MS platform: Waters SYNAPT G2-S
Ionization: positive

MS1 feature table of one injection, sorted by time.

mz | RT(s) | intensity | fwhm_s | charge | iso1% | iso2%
147.0648 | 1159 | 4.5e2 | 49 | - | - | -
752.6268 | 1159 | 4.5e2 | 25 | - | - | -
383.1380 | 1159 | 4.2e2 | 83 | - | - | -
764.5381 | 1159 | 4.0e2 | 29 | - | - | -
223.2162 | 1163 | 9.4e2 | 226 | - | - | -
193.1696 | 1163 | 6.3e2 | 184 | - | - | -
246.7838 | 1163 | 5.9e2 | 216 | - | - | -
823.7543 | 1163 | 5.9e2 | 41 | - | - | -
324.2002 | 1163 | 5.6e2 | 49 | - | - | -
292.1922 | 1163 | 5.0e2 | 66 | - | - | -
457.2702 | 1163 | 4.5e2 | 37 | - | - | -
658.5055 | 1163 | 3.6e2 | 37 | - | - | -
343.0730 | 1166 | 7.7e2 | 250 | - | - | -
792.6618 | 1166 | 6.9e2 | 155 | - | - | -
308.2316 | 1166 | 6.3e2 | 94 | - | - | -
110.0713 | 1166 | 6.2e2 | 73 | - | - | -
482.4036 | 1166 | 5.9e2 | 29 | - | - | -
370.3851 | 1166 | 5.6e2 | 49 | - | - | -
224.1751 | 1166 | 5.0e2 | 25 | - | - | -
170.1173 | 1166 | 4.2e2 | 45 | - | - | -
724.5135 | 1166 | 3.8e2 | 89 | - | - | -
215.2561 | 1166 | 3.3e2 | 34 | - | - | -
640.5778 | 1171 | 4.3e2 | 57 | - | - | -
411.3691 | 1171 | 4.3e2 | 29 | - | - | -
371.3257 | 1175 | 1.1e3 | 169 | - | - | -
209.1640 | 1175 | 1.0e3 | 36 | - | - | -
631.1097 | 1175 | 1.0e3 | 86 | - | - | -
782.1462 | 1175 | 7.7e2 | 111 | - | - | -
526.4291 | 1175 | 6.7e2 | 94 | - | - | -
393.2078 | 1175 | 5.3e2 | 20 | - | - | -
225.1593 | 1175 | 5.2e2 | 108 | - | - | -
728.5830 | 1175 | 5.2e2 | 37 | - | - | -
198.1597 | 1175 | 5.1e2 | 74 | - | - | -
684.5622 | 1175 | 5.1e2 | 45 | - | - | -
681.4948 | 1175 | 4.4e2 | 37 | - | - | -
473.3159 | 1175 | 4.3e2 | 29 | - | - | -
523.3004 | 1175 | 4.3e2 | 49 | - | - | -
310.2208 | 1175 | 3.5e2 | 29 | - | - | -
192.1380 | 1179 | 1.3e3 | 488 | - | - | -
250.1906 | 1179 | 1.0e3 | 66 | - | - | -
212.2008 | 1179 | 6.5e2 | 287 | - | - | -
570.5952 | 1179 | 4.7e2 | 57 | - | - | -
329.1915 | 1179 | 4.1e2 | 37 | - | - | -
820.7292 | 1179 | 3.9e2 | 45 | - | - | -
305.1560 | 1183 | 1.3e3 | 128 | - | - | -
539.1597 | 1183 | 7.6e2 | 189 | - | - | -
607.3843 | 1183 | 6.5e2 | 140 | - | - | -
211.1806 | 1183 | 6.3e2 | 57 | - | - | -
752.6384 | 1183 | 5.6e2 | 37 | - | - | -
468.5795 | 1183 | 5.4e2 | 78 | - | - | -
685.4376 | 1183 | 4.7e2 | 44 | - | - | -
143.1176 | 1183 | 4.1e2 | 54 | - | - | -
103.9556 | 1183 | 3.7e2 | 49 | - | - | -
479.6237 | 1183 | 3.5e2 | 37 | - | - | -
649.4280 | 1183 | 3.3e2 | 29 | - | - | -
388.2524 | 1188 | 8.0e2 | 238 | - | - | -
371.1044 | 1188 | 7.2e2 | 42 | - | - | -
236.2006 | 1188 | 5.4e2 | 86 | - | - | -
693.4541 | 1188 | 4.9e2 | 54 | - | - | -
688.5139 | 1188 | 4.5e2 | 36 | - | - | -
428.3736 | 1188 | 4.2e2 | 36 | - | - | -
344.2963 | 1188 | 4.0e2 | 37 | - | - | -
325.2107 | 1191 | 7.3e2 | 271 | - | - | -
311.2010 | 1191 | 6.6e2 | 37 | - | - | -
335.1244 | 1191 | 6.5e2 | 69 | - | - | -
665.4579 | 1191 | 6.3e2 | 70 | - | - | -
277.1907 | 1191 | 5.9e2 | 42 | - | - | -
483.2170 | 1191 | 5.7e2 | 99 | - | - | -
305.1839 | 1191 | 5.6e2 | 45 | - | - | -
355.2161 | 1191 | 4.9e2 | 94 | - | - | -
188.1277 | 1191 | 4.9e2 | 111 | - | - | -
279.2044 | 1191 | 4.5e2 | 37 | - | - | -
154.1225 | 1191 | 4.3e2 | 69 | - | - | -
373.2179 | 1191 | 4.1e2 | 24 | - | - | -
402.4071 | 1191 | 3.9e2 | 41 | - | - | -
487.5065 | 1195 | 7.6e2 | 20 | - | - | -
629.3131 | 1195 | 6.5e2 | 86 | - | - | -
457.3017 | 1195 | 5.1e2 | 140 | - | - | -
196.1692 | 1195 | 4.8e2 | 25 | - | - | -
783.1413 | 1195 | 4.5e2 | 33 | - | - | -
503.3026 | 1195 | 4.1e2 | 66 | - | - | -
614.1852 | 1200 | 1.1e3 | 62 | - | - | -
427.3861 | 1200 | 1.0e3 | 69 | - | - | -
268.1651 | 1200 | 9.1e2 | 25 | - | - | -
753.2323 | 1200 | 8.5e2 | 234 | - | - | -
792.6716 | 1200 | 7.2e2 | 126 | - | - | -
632.1108 | 1200 | 5.9e2 | 148 | - | - | -
611.3510 | 1200 | 5.8e2 | 130 | - | - | -
395.1627 | 1200 | 4.7e2 | 32 | - | - | -
284.0490 | 1200 | 4.0e2 | 37 | - | - | -
118.0653 | 1200 | 3.7e2 | 49 | - | - | -
182.1728 | 1203 | 8.3e2 | 225 | - | - | -
153.0905 | 1203 | 6.3e2 | 111 | - | - | -
244.7867 | 1203 | 5.8e2 | 86 | - | - | -
246.1254 | 1203 | 5.4e2 | 33 | - | - | -
399.3592 | 1203 | 4.9e2 | 45 | - | - | -
391.3396 | 1203 | 4.0e2 | 45 | - | - | -
472.5746 | 1203 | 3.8e2 | 37 | - | - | -
322.7130 | 1208 | 7.5e2 | 197 | - | - | -
213.8475 | 1208 | 5.2e2 | 52 | - | - | -
615.1777 | 1208 | 5.1e2 | 54 | - | - | -
810.7466 | 1208 | 4.8e2 | 86 | - | - | -
789.6109 | 1208 | 4.8e2 | 29 | - | - | -
838.2345 | 1208 | 4.3e2 | 54 | - | - | -
709.1280 | 1208 | 4.0e2 | 49 | - | - | -
664.4369 | 1208 | 4.0e2 | 29 | - | - | -
331.1505 | 1208 | 3.4e2 | 37 | - | - | -
452.6063 | 1212 | 6.5e2 | 189 | - | - | -
220.1691 | 1212 | 5.6e2 | 106 | - | - | -
338.6870 | 1212 | 5.6e2 | 126 | - | - | -
351.0985 | 1212 | 5.1e2 | 99 | - | - | -
794.7217 | 1212 | 5.1e2 | 98 | - | - | -
252.2043 | 1212 | 4.4e2 | 37 | - | - | -
503.3292 | 1212 | 4.1e2 | 49 | - | - | -
136.0620 | 1212 | 4.0e2 | 86 | - | - | -
129.1021 | 1216 | 8.7e2 | 147 | - | - | -
366.1596 | 1216 | 7.8e2 | 135 | - | - | -
415.2466 | 1216 | 6.4e2 | 37 | - | - | -
272.2578 | 1216 | 5.7e2 | 140 | - | - | -
709.4427 | 1216 | 5.3e2 | 57 | - | - | -
281.0993 | 1216 | 5.0e2 | 108 | - | - | -
561.3618 | 1216 | 4.6e2 | 49 | - | - | -
347.7344 | 1216 | 4.2e2 | 41 | - | - | -
170.1283 | 1220 | 1.1e3 | 49 | - | - | -
470.5763 | 1220 | 7.4e2 | 270 | - | - | -
310.2197 | 1220 | 5.4e2 | 15 | - | - | -
658.5093 | 1220 | 4.6e2 | 69 | - | - | -
567.3277 | 1220 | 4.6e2 | 57 | - | - | -
577.1228 | 1220 | 3.9e2 | 25 | - | - | -
468.5786 | 1223 | 6.6e2 | 91 | - | - | -
270.2183 | 1223 | 6.3e2 | 66 | - | - | -
211.1783 | 1223 | 4.7e2 | 32 | - | - | -
685.4479 | 1223 | 4.7e2 | 37 | - | - | -
552.5046 | 1223 | 4.4e2 | 69 | - | - | -
678.4670 | 1228 | 5.6e2 | 32 | - | - | -
256.2641 | 1228 | 4.9e2 | 22 | - | - | -
849.4441 | 1228 | 4.8e2 | 57 | - | - | -
366.2902 | 1228 | 4.1e2 | 25 | - | - | -
799.2429 | 1228 | 3.5e2 | 33 | - | - | -
723.5202 | 1232 | 7.9e2 | 62 | - | - | -
250.1883 | 1232 | 5.1e2 | 49 | - | - | -
224.1751 | 1232 | 4.9e2 | 41 | - | - | -
644.4904 | 1232 | 4.7e2 | 69 | - | - | -
315.1776 | 1232 | 4.7e2 | 82 | - | - | -
566.6204 | 1232 | 4.5e2 | 61 | - | - | -
542.2618 | 1232 | 3.6e2 | 49 | - | - | -
841.6673 | 1232 | 3.5e2 | 17 | - | - | -
176.1076 | 1237 | 7.8e2 | 20 | - | - | -
454.6030 | 1237 | 7.2e2 | 304 | - | - | -
693.4449 | 1237 | 6.8e2 | 45 | - | - | -
516.5396 | 1237 | 5.9e2 | 94 | - | - | -
322.2160 | 1237 | 4.3e2 | 42 | - | - | -
549.4870 | 1237 | 4.3e2 | 45 | - | - | -
584.4720 | 1237 | 4.1e2 | 86 | - | - | -
577.3689 | 1240 | 8.6e2 | 221 | - | - | -
104.1072 | 1240 | 5.4e2 | 41 | - | - | -
816.6467 | 1240 | 5.0e2 | 41 | - | - | -
405.2262 | 1240 | 4.7e2 | 69 | - | - | -
691.4380 | 1240 | 3.6e2 | 37 | - | - | -
411.1793 | 1240 | 3.3e2 | 20 | - | - | -
523.6001 | 1245 | 6.3e2 | 123 | - | - | -
400.9852 | 1245 | 5.9e2 | 29 | - | - | -
371.1029 | 1245 | 4.8e2 | 33 | - | - | -
456.6008 | 1245 | 4.3e2 | 29 | - | - | -
285.1413 | 1245 | 4.3e2 | 54 | - | - | -
233.1622 | 1245 | 3.4e2 | 29 | - | - | -
423.2176 | 1245 | 3.4e2 | 20 | - | - | -
621.3907 | 1249 | 7.7e2 | 164 | - | - | -
750.5586 | 1249 | 7.3e2 | 143 | - | - | -
262.7574 | 1249 | 6.4e2 | 241 | - | - | -
751.5649 | 1249 | 5.8e2 | 24 | - | - | -
268.2947 | 1249 | 5.5e2 | 24 | - | - | -
119.0873 | 1249 | 5.4e2 | 143 | - | - | -
322.2073 | 1249 | 4.8e2 | 37 | - | - | -
668.6209 | 1252 | 8.1e2 | 37 | - | - | -
290.2059 | 1252 | 6.2e2 | 106 | - | - | -
459.2801 | 1252 | 5.7e2 | 20 | - | - | -
547.3581 | 1252 | 4.1e2 | 110 | - | - | -
357.2376 | 1252 | 3.7e2 | 45 | - | - | -
577.3714 | 1257 | 8.2e2 | 44 | - | - | -
503.3352 | 1257 | 5.5e2 | 29 | - | - | -
367.1537 | 1257 | 5.3e2 | 78 | - | - | -
154.1229 | 1257 | 4.7e2 | 29 | - | - | -
399.3576 | 1257 | 4.5e2 | 61 | - | - | -
128.1175 | 1257 | 3.8e2 | 41 | - | - | -
297.2973 | 1257 | 3.6e2 | 24 | - | - | -
454.2108 | 1260 | 6.0e2 | 139 | - | - | -
665.4535 | 1260 | 4.5e2 | 17 | - | - | -
185.1660 | 1260 | 4.1e2 | 37 | - | - | -
677.4605 | 1260 | 4.1e2 | 41 | - | - | -
264.7557 | 1260 | 3.8e2 | 17 | - | - | -
731.1320 | 1265 | 6.3e2 | 25 | - | - | -
179.0349 | 1265 | 6.1e2 | 160 | - | - | -
260.7600 | 1265 | 5.8e2 | 115 | - | - | -
527.2440 | 1265 | 5.7e2 | 110 | - | - | -
213.8466 | 1265 | 5.4e2 | 110 | - | - | -
693.4606 | 1265 | 5.1e2 | 74 | - | - | -
244.7866 | 1265 | 4.8e2 | 44 | - | - | -
407.3335 | 1265 | 4.4e2 | 91 | - | - | -
781.1366 | 1269 | 8.4e2 | 44 | - | - | -
